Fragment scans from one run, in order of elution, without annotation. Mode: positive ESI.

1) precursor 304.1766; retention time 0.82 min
mzs = [60.0564, 91.0545, 98.0604, 120.0810, 147.0917, 172.1111, 175.0866, 200.1061, 217.1337, 244.1443, 245.0999, 245.1284, 259.1457, 287.1501, 304.1754];
intensities = [3, 6, 15, 9, 3, 2, 7, 7, 38, 5, 4, 100, 2, 15, 52];

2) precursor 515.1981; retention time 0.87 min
mzs = [70.0658, 71.8879, 137.0724, 165.1381, 179.1182, 193.1340, 239.1192, 295.0782, 303.3249, 309.0903, 323.0714, 337.0876, 487.2034, 515.1914];
intensities = [16, 4, 6, 6, 10, 6, 5, 8, 7, 7, 29, 39, 100, 6];

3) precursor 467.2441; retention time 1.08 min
mzs = [51.9148, 66.0609, 219.0779, 403.2275, 449.2330, 463.5543, 467.2444];
intensities = [6, 6, 22, 11, 20, 6, 100];

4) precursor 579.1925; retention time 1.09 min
mzs = [70.0658, 85.9273, 200.9875, 204.9975, 208.1119, 235.0182, 272.0022, 291.0813, 303.3216, 323.0509, 337.0876, 341.0615, 359.0719, 369.0552, 533.1863, 551.1967];
intensities = [4, 3, 3, 6, 4, 4, 4, 4, 5, 8, 9, 24, 100, 26, 12, 28];

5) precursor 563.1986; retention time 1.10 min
mzs = [75.0411, 303.3223, 333.0521, 337.0868, 343.0771, 353.0610, 357.0752, 371.0726, 535.2034];
intensities = [3, 4, 6, 7, 100, 16, 11, 6, 17];

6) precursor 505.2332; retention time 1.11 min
mzs = [63.9624, 84.9602, 102.9707, 217.2746, 267.1020, 285.1119, 295.0988, 303.1235, 303.3320, 313.0686, 313.1068, 331.1175, 336.1227, 394.9834, 422.1197, 430.4365, 472.7684, 477.2005];
intensities = [6, 74, 10, 11, 8, 44, 14, 21, 8, 10, 100, 37, 5, 5, 5, 5, 5, 6];

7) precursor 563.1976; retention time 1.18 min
mzs = [288.0726, 303.3341, 325.0666, 337.0866, 343.0769, 353.0603, 371.0693, 535.2008];
intensities = [2, 2, 3, 7, 100, 13, 6, 17];

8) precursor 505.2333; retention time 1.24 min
mzs = [84.9602, 102.9707, 120.9811, 193.1345, 196.0988, 249.7818, 267.1014, 285.1120, 295.0981, 303.1220, 303.3377, 313.0745, 313.1069, 331.1174, 336.1232, 477.2050];
intensities = [65, 8, 3, 3, 2, 2, 6, 35, 7, 22, 3, 3, 100, 31, 4, 7];

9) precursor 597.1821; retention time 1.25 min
mzs = [197.1055, 216.9931, 217.0188, 303.3313, 343.0771, 353.0609, 426.4841, 504.8064, 569.1874];
intensities = [5, 32, 13, 10, 100, 11, 5, 6, 10];

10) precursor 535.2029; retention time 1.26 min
mzs = [86.1140, 217.0214, 268.2513, 279.0443, 303.3246, 309.0393, 315.0672, 325.0653, 341.0806, 343.0770, 507.1839, 535.2095];
intensities = [5, 39, 5, 9, 10, 7, 7, 7, 12, 100, 7, 10];

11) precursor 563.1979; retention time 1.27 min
mzs = [217.9799, 325.0650, 337.0881, 343.0769, 353.0614, 371.0723, 535.2034];
intensities = [4, 4, 9, 100, 16, 5, 17];

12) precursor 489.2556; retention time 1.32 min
mzs = [51.9355, 60.9804, 193.1343, 196.1951, 216.8853, 216.9117, 222.1364, 230.0676, 251.1237, 269.1339, 279.1199, 287.1458, 297.1294, 303.3161, 311.1507, 315.1396, 479.2735];
intensities = [5, 5, 17, 5, 20, 20, 5, 5, 7, 14, 6, 20, 100, 11, 5, 58, 8];

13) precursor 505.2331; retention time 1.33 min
mzs = [84.9602, 102.9707, 217.0113, 267.1009, 285.0786, 285.1121, 295.0966, 303.1227, 313.1069, 313.1495, 331.1175, 336.1238];
intensities = [60, 7, 10, 6, 3, 32, 11, 17, 100, 3, 27, 3];

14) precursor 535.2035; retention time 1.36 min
mzs = [209.7697, 303.3171, 303.3505, 315.0677, 325.0659, 343.0768, 507.1836, 535.1987];
intensities = [4, 5, 5, 7, 5, 100, 5, 19];

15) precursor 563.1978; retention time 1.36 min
mzs = [70.0656, 325.0652, 337.0870, 343.0767, 353.0607, 371.0717, 535.2036];
intensities = [2, 4, 7, 100, 15, 5, 20];

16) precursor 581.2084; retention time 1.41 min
mzs = [72.9090, 185.7985, 188.1374, 219.1008, 272.0038, 284.3497, 303.3145, 337.0894, 343.0758, 361.0875, 371.0674, 535.2019, 553.2109];
intensities = [5, 6, 9, 18, 8, 7, 8, 10, 13, 100, 10, 7, 28];

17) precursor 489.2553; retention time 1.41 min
mzs = [63.0094, 193.1340, 216.8901, 216.9166, 251.1250, 269.1342, 279.1210, 287.1450, 297.1294, 303.3076, 303.3419, 315.1391, 471.2200];
intensities = [4, 15, 22, 13, 7, 11, 10, 23, 100, 5, 8, 55, 7];

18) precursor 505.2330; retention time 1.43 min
mzs = [84.9602, 102.9706, 217.0131, 267.1008, 285.0785, 285.1120, 295.0967, 303.1221, 313.0643, 313.1069, 313.1489, 331.1181, 336.1218];
intensities = [56, 7, 10, 6, 2, 31, 8, 17, 3, 100, 3, 28, 3];

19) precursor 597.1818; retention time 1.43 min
mzs = [138.9939, 217.8258, 303.3329, 325.0677, 342.0796, 343.0767, 353.0630, 371.0703, 377.1011, 517.2227, 569.1863, 589.4612];
intensities = [2, 14, 4, 3, 3, 100, 14, 7, 5, 6, 10, 3];

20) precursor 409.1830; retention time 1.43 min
mzs = [55.0737, 110.0714, 111.8521, 178.1339, 203.0533, 218.1634, 219.0979, 229.1191, 251.1513, 303.3395, 359.2432, 377.2571, 409.1826];
intensities = [5, 11, 5, 6, 28, 5, 19, 13, 26, 5, 25, 6, 100];

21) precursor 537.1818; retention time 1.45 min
mzs = [70.0657, 193.1346, 224.0029, 256.0458, 303.3180, 309.0910, 316.0647, 317.0611, 327.0508, 337.0864, 343.0769, 345.0752, 509.1113, 509.1883];
intensities = [3, 3, 3, 3, 3, 3, 2, 100, 3, 13, 15, 10, 2, 29];

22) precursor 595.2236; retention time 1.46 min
mzs = [70.0659, 91.0547, 204.9977, 246.0241, 272.0033, 303.3312, 314.0872, 337.0870, 341.0815, 357.0919, 375.1031, 385.0873, 387.9027, 397.1283, 549.2191, 567.2297];
intensities = [4, 3, 11, 3, 7, 6, 4, 13, 14, 18, 100, 11, 3, 3, 8, 32];

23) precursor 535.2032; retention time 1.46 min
mzs = [154.8210, 303.3362, 325.0665, 343.0769, 356.1744, 535.2017];
intensities = [2, 5, 5, 100, 3, 18];

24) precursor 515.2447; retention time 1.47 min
mzs = [66.8828, 151.8499, 217.1276, 278.3267, 286.3057, 303.3092, 303.3452, 323.1170, 334.1703, 341.0786, 423.2296, 451.2281, 469.2374, 479.2232, 497.2344, 515.2441];
intensities = [4, 4, 27, 4, 4, 7, 6, 5, 4, 9, 4, 11, 10, 12, 20, 100];

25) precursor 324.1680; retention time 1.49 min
mzs = [136.0617, 137.0705, 166.0728, 172.0272, 177.0633, 219.0808, 219.1053, 227.0117, 233.1133, 283.0745, 301.0462, 301.0855, 303.3157, 319.0961, 324.1674];
intensities = [2, 3, 3, 2, 2, 4, 2, 3, 5, 13, 3, 76, 2, 28, 100];

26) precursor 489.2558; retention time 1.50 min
mzs = [55.9302, 193.1334, 204.9108, 216.8987, 251.1241, 269.1342, 279.1198, 287.1448, 297.1295, 303.3236, 315.0467, 315.1398, 461.2609, 479.2710];
intensities = [2, 10, 2, 18, 6, 13, 10, 23, 100, 5, 3, 48, 3, 6];

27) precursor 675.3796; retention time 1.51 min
mzs = [75.0404, 96.9095, 167.9525, 218.0031, 218.0285, 222.1217, 247.9115, 279.1424, 323.1700, 347.2060, 404.2272, 475.2640, 519.2899, 520.2872, 631.3538, 675.3798];
intensities = [5, 3, 3, 7, 6, 3, 3, 4, 3, 25, 7, 15, 5, 9, 29, 100];

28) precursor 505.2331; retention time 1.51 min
mzs = [84.9602, 102.9707, 217.0187, 267.1017, 285.1120, 295.0966, 303.1224, 313.1069, 331.1175, 336.1234];
intensities = [60, 7, 5, 5, 38, 10, 19, 100, 28, 3];

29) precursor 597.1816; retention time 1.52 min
mzs = [104.0853, 117.9780, 219.0952, 325.0706, 343.0294, 343.0768, 352.3106, 353.0619, 371.0719, 517.2194, 569.1857];
intensities = [2, 2, 11, 3, 4, 100, 2, 17, 5, 3, 10];

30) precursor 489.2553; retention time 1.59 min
mzs = [91.1071, 193.1339, 251.1236, 269.1342, 287.1449, 297.1296, 303.3190, 315.1396, 479.2739];
intensities = [4, 15, 5, 13, 26, 100, 15, 52, 7];

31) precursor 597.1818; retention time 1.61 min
mzs = [288.0697, 303.3305, 325.0666, 343.0769, 353.0602, 371.0713, 517.2214, 569.1870];
intensities = [2, 2, 4, 100, 14, 5, 5, 12];

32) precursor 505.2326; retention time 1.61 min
mzs = [84.9602, 102.9707, 267.1020, 285.1123, 295.0966, 303.1219, 313.0639, 313.1067, 313.1488, 331.1172, 336.1210, 503.2241];
intensities = [61, 9, 8, 40, 10, 20, 3, 100, 2, 30, 3, 2];

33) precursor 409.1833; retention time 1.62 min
mzs = [103.1183, 105.9151, 110.0715, 150.1548, 166.0608, 178.1339, 203.0525, 218.1644, 219.0811, 219.1059, 223.1549, 251.1502, 303.3304, 359.2442, 377.2557, 409.1821];
intensities = [2, 2, 17, 3, 5, 6, 73, 3, 7, 6, 3, 25, 4, 35, 9, 100];

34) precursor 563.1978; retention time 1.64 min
mzs = [325.0668, 337.0867, 343.0766, 353.0608, 371.0717, 535.2030];
intensities = [4, 7, 100, 15, 6, 16];

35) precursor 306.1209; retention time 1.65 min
mzs = [50.9773, 55.0548, 57.0342, 69.0703, 70.0658, 81.0699, 93.0701, 136.0618, 137.0687, 139.1114, 179.0798, 187.0166, 195.1125, 227.0113, 281.0574, 283.0687, 297.3713, 303.3285];
intensities = [2, 3, 3, 5, 3, 3, 2, 100, 5, 4, 3, 4, 3, 3, 5, 5, 3, 5];

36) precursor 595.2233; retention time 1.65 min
mzs = [193.1336, 204.9971, 217.9275, 272.0027, 300.0222, 301.0301, 309.0908, 314.0867, 337.0883, 339.0819, 341.0796, 357.0923, 375.1028, 375.1580, 385.0883, 461.1862, 549.2194, 567.2278];
intensities = [3, 7, 8, 8, 5, 4, 3, 3, 9, 3, 5, 13, 100, 3, 12, 5, 5, 31];

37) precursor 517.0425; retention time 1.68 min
mzs = [217.1107, 217.1367, 234.9677, 255.0638, 288.9788, 297.0693, 299.0005, 303.3277, 310.9996, 312.9782, 325.0707, 325.1108, 326.9948, 330.9903, 343.0764, 345.0280, 354.9892, 369.0055];
intensities = [12, 23, 7, 9, 8, 6, 10, 8, 72, 42, 12, 7, 100, 66, 83, 7, 76, 6];

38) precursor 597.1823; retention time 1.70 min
mzs = [217.8247, 325.0659, 327.0824, 343.0768, 353.0609, 371.0719, 569.1881];
intensities = [2, 4, 2, 100, 15, 6, 11];

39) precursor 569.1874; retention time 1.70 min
mzs = [66.0385, 167.8586, 222.0797, 308.1734, 342.9895, 343.0293, 343.0766, 343.1172, 354.7946, 361.0042, 366.0067, 448.1640, 569.1857];
intensities = [4, 3, 4, 4, 7, 8, 100, 3, 4, 7, 5, 4, 19];

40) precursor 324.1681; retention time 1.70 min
mzs = [70.0655, 84.0810, 136.0612, 154.0168, 166.0726, 172.0271, 209.1282, 213.0986, 233.1133, 234.1848, 246.0803, 271.0961, 283.0755, 301.0859, 301.1266, 303.3304, 319.0965, 324.1667];
intensities = [2, 2, 3, 2, 2, 3, 2, 3, 5, 3, 2, 2, 6, 75, 2, 3, 27, 100];

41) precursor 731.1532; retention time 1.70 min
mzs = [219.1024, 317.0573, 342.9898, 361.0002, 394.0376, 478.0443, 510.0352, 569.1003];
intensities = [13, 22, 21, 17, 14, 18, 10, 100];

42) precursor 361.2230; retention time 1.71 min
mzs = [57.0342, 70.0657, 84.0811, 110.0716, 125.0708, 162.1023, 166.0611, 191.1541, 207.1237, 209.1283, 217.1086, 218.1645, 229.1336, 235.1190, 274.1550, 315.2181, 343.2128, 361.2218];
intensities = [6, 25, 8, 39, 12, 9, 6, 7, 6, 24, 7, 8, 25, 71, 5, 7, 100, 75];

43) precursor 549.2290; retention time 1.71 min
mzs = [95.1026, 136.0619, 198.8509, 217.2196, 217.2451, 303.3290, 305.1086, 323.1183, 341.0809, 343.0765, 454.1088, 457.2171, 485.2116, 503.2228, 513.2145, 531.2185, 549.2295];
intensities = [4, 8, 4, 18, 7, 8, 7, 10, 16, 5, 4, 5, 13, 6, 6, 22, 100];

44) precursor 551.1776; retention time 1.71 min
mzs = [129.9607, 219.0848, 219.1104, 270.0614, 288.0699, 295.0769, 303.3346, 307.0574, 307.1028, 325.0675, 325.1133, 343.0293, 343.0766, 403.7517, 460.1220, 551.1779];
intensities = [2, 6, 8, 4, 4, 5, 4, 3, 5, 26, 11, 5, 100, 3, 6, 17];

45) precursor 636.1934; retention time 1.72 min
mzs = [51.9355, 89.0601, 190.0537, 217.1023, 235.0194, 303.3247, 343.0756, 346.0693, 353.0612, 364.0773, 382.0873, 392.0727, 590.1843];
intensities = [4, 5, 4, 31, 18, 10, 17, 6, 5, 48, 100, 12, 5];

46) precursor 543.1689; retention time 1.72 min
mzs = [70.0656, 219.0966, 269.0570, 271.0533, 288.3549, 299.0481, 300.0494, 303.3390, 317.0586, 318.0605, 543.1750];
intensities = [4, 7, 4, 3, 2, 11, 4, 2, 100, 10, 11];

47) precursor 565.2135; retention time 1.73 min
mzs = [218.9211, 301.0835, 311.1078, 325.0662, 343.0767, 345.0769, 353.0609, 371.0711, 537.2205];
intensities = [6, 4, 2, 2, 100, 4, 18, 4, 19];

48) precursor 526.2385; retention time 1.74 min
mzs = [56.0784, 56.9476, 157.9538, 204.0738, 218.2292, 230.0918, 259.0800, 275.1109, 303.3337, 331.6663, 343.1719, 388.1940, 438.1716, 481.2186];
intensities = [16, 16, 17, 23, 80, 18, 22, 89, 18, 18, 20, 72, 24, 100];

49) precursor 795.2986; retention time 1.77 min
mzs = [147.8097, 214.8741, 277.1601, 297.0791, 303.3283, 314.8712, 343.0768, 569.1880];
intensities = [4, 5, 4, 4, 8, 4, 100, 37];

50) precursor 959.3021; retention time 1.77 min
mzs = [219.0828, 301.0865, 327.0177, 328.1809, 342.8381, 345.0287, 363.0392, 471.0623, 488.5270, 553.1282, 715.1772];
intensities = [19, 12, 9, 5, 6, 100, 25, 9, 6, 43, 26];

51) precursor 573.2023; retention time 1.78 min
mzs = [55.9559, 99.8942, 160.8285, 173.0711, 193.0679, 218.2523, 218.2738, 267.2249, 283.0764, 301.0861, 301.1195, 319.0969, 324.1020, 329.0821, 345.0748, 347.0921, 537.0832];
intensities = [3, 3, 4, 4, 4, 4, 18, 4, 7, 100, 4, 36, 4, 29, 5, 6, 4];

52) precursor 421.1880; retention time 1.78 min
mzs = [110.0712, 155.0531, 219.0837, 219.1080, 235.1187, 291.1242, 306.2187, 319.8194, 324.1320, 347.1168, 371.2448, 385.0328, 403.1739];
intensities = [42, 20, 43, 38, 100, 57, 23, 22, 41, 23, 62, 27, 26];

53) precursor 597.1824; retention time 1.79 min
mzs = [325.0672, 342.0796, 343.0768, 353.0615, 371.0723, 569.1871];
intensities = [5, 2, 100, 17, 5, 11];

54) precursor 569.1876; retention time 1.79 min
mzs = [131.9045, 219.0839, 219.1091, 270.0615, 297.0735, 325.0680, 342.9901, 343.0770, 361.0008, 366.0047, 569.1901];
intensities = [3, 5, 10, 3, 4, 5, 8, 100, 6, 4, 22];

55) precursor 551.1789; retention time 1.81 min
mzs = [216.8648, 216.8898, 270.0627, 288.0722, 295.0778, 297.0719, 303.3342, 307.1048, 325.0686, 325.1144, 343.0768, 351.1971, 460.1258, 533.2171, 551.1802];
intensities = [3, 12, 3, 3, 4, 2, 4, 4, 24, 8, 100, 2, 3, 3, 15];

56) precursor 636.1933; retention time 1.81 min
mzs = [86.0599, 89.0606, 104.0054, 114.0969, 130.0652, 235.0190, 287.1670, 303.2994, 303.3367, 343.0773, 346.0666, 364.0773, 382.0881, 392.0723, 590.1776];
intensities = [4, 6, 4, 5, 8, 14, 5, 4, 16, 22, 5, 50, 100, 22, 5];

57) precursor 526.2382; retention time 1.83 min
mzs = [204.0736, 216.9479, 230.0901, 246.1202, 259.0797, 275.1114, 303.3071, 303.3414, 343.1729, 388.1952, 438.1738, 481.2175, 483.1933, 526.2366];
intensities = [5, 23, 6, 8, 4, 26, 3, 7, 7, 21, 11, 26, 8, 100];

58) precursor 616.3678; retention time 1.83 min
mzs = [64.9252, 193.1311, 217.1689, 292.1990, 386.2058, 391.2675, 566.3290, 584.3417, 598.3577, 616.3673];
intensities = [4, 3, 7, 8, 3, 15, 5, 100, 2, 37];

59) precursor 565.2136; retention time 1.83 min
mzs = [72.0814, 89.0602, 217.1799, 297.0712, 301.0867, 303.3333, 325.0683, 327.0822, 343.0767, 353.0612, 371.0719, 537.2197];
intensities = [2, 4, 8, 2, 3, 3, 2, 2, 100, 15, 4, 18];

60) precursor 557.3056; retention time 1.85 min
mzs = [61.9215, 165.8848, 217.0585, 285.1089, 303.1187, 303.3186, 313.1026, 318.0623, 321.1309, 331.1133, 347.2057, 401.2139, 446.2356, 557.3049];
intensities = [4, 3, 21, 4, 28, 6, 34, 3, 6, 11, 18, 8, 6, 100];

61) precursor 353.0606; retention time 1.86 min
mzs = [70.0658, 91.0547, 153.0483, 211.1226, 239.1292, 270.0602, 288.0712, 291.0592, 297.0720, 325.0642, 327.0842, 343.0769, 343.1267, 353.0599];
intensities = [3, 5, 2, 4, 3, 3, 4, 3, 3, 13, 4, 100, 3, 6];

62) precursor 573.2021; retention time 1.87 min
mzs = [71.9579, 80.0925, 88.0886, 283.0756, 301.0859, 303.3201, 319.0971, 329.0815, 345.0739, 347.0882];
intensities = [4, 3, 3, 12, 100, 5, 39, 25, 4, 8];

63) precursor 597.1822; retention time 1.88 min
mzs = [325.0663, 343.0767, 353.0610, 371.0710, 569.1878];
intensities = [4, 100, 16, 3, 10];

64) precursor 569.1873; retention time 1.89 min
mzs = [270.0602, 288.0717, 297.0703, 325.0659, 343.0768, 360.9995, 569.1855];
intensities = [3, 2, 3, 5, 100, 2, 18];

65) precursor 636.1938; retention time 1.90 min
mzs = [89.0598, 130.0650, 133.0857, 228.0126, 235.0188, 299.8260, 303.3321, 343.0766, 346.0673, 353.0618, 364.0771, 381.0895, 382.0878, 391.0738, 392.0724, 434.3156, 566.4877, 590.1851];
intensities = [6, 7, 3, 4, 15, 2, 4, 21, 4, 5, 47, 3, 100, 3, 22, 2, 2, 4];

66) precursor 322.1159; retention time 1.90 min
mzs = [82.0656, 84.0814, 99.0556, 110.8827, 119.0325, 121.0655, 126.0352, 136.0614, 146.0706, 151.0842, 152.0561, 153.1020, 177.0622, 181.0965, 183.1120, 219.0996, 322.1160];
intensities = [2, 2, 1, 1, 1, 1, 1, 4, 1, 4, 2, 3, 1, 2, 2, 4, 100];

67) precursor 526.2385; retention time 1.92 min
mzs = [177.1000, 203.0798, 204.0743, 217.2731, 230.0897, 246.1218, 259.0799, 274.1119, 275.1116, 302.0993, 303.1076, 303.3158, 343.1740, 388.1952, 438.1731, 481.2173, 483.1920, 526.2381];
intensities = [4, 1, 4, 7, 4, 6, 3, 2, 21, 1, 2, 1, 8, 21, 5, 27, 6, 100];

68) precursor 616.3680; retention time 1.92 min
mzs = [64.9250, 91.9105, 103.1422, 159.8090, 219.0979, 261.2322, 356.0700, 391.2655, 524.5052, 584.3413, 599.8230, 616.3660];
intensities = [5, 6, 6, 5, 23, 5, 6, 8, 6, 100, 6, 20];

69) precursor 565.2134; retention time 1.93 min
mzs = [288.0713, 297.0699, 303.3419, 325.0678, 343.0764, 353.0611, 537.2212];
intensities = [2, 2, 3, 5, 100, 17, 18];

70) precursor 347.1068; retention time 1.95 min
mzs = [56.0828, 122.0580, 136.0618, 139.0841, 139.8796, 162.7995, 196.0945, 217.0434, 258.0567, 267.1297, 276.0173, 301.0617, 303.3193, 319.0737, 329.0970, 329.1910, 339.0106, 347.1069];
intensities = [2, 3, 5, 27, 2, 2, 7, 4, 4, 2, 2, 3, 2, 59, 6, 3, 2, 100];

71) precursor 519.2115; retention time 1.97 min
mzs = [217.1508, 277.0644, 295.0767, 303.3143, 303.3468, 325.0693, 343.0755, 501.2651];
intensities = [41, 11, 22, 8, 9, 100, 6, 9];

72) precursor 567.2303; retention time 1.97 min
mzs = [51.9801, 55.0446, 264.2400, 284.0755, 303.3209, 345.0923, 355.0765, 373.0860, 380.0493, 432.6580, 539.2348];
intensities = [3, 2, 3, 6, 4, 100, 6, 4, 3, 3, 22];

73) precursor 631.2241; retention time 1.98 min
mzs = [160.8805, 186.0798, 210.9829, 249.7889, 263.1229, 285.0358, 299.0142, 300.0218, 303.3360, 314.0046, 345.8347, 391.0770, 409.0873, 510.0629, 603.2263];
intensities = [6, 6, 17, 7, 5, 15, 20, 18, 13, 7, 5, 100, 88, 7, 9];

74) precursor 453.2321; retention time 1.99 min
mzs = [114.0906, 217.1588, 217.1856, 302.6818, 303.3414, 317.1317, 340.1840, 423.2213, 447.3469, 453.2285];
intensities = [6, 13, 30, 7, 10, 6, 100, 8, 7, 37];

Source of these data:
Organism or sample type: Staphylococcus
MS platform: Q Exactive HF
Preparation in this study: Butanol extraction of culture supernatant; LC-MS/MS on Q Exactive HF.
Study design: Butanol-extracted peptides from bacterial culture supernatants of Staphylococcus were analysed by non-targeted LC-MS/MS. The design includes heterologous expression of an antimicrobial peptide gene cluster and knockouts of individual cluster genes, plus cultures in different media.
Medium: BM
Data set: Staphylococcus epidermidis antimicrobial peptides and heterologous BGC knockout
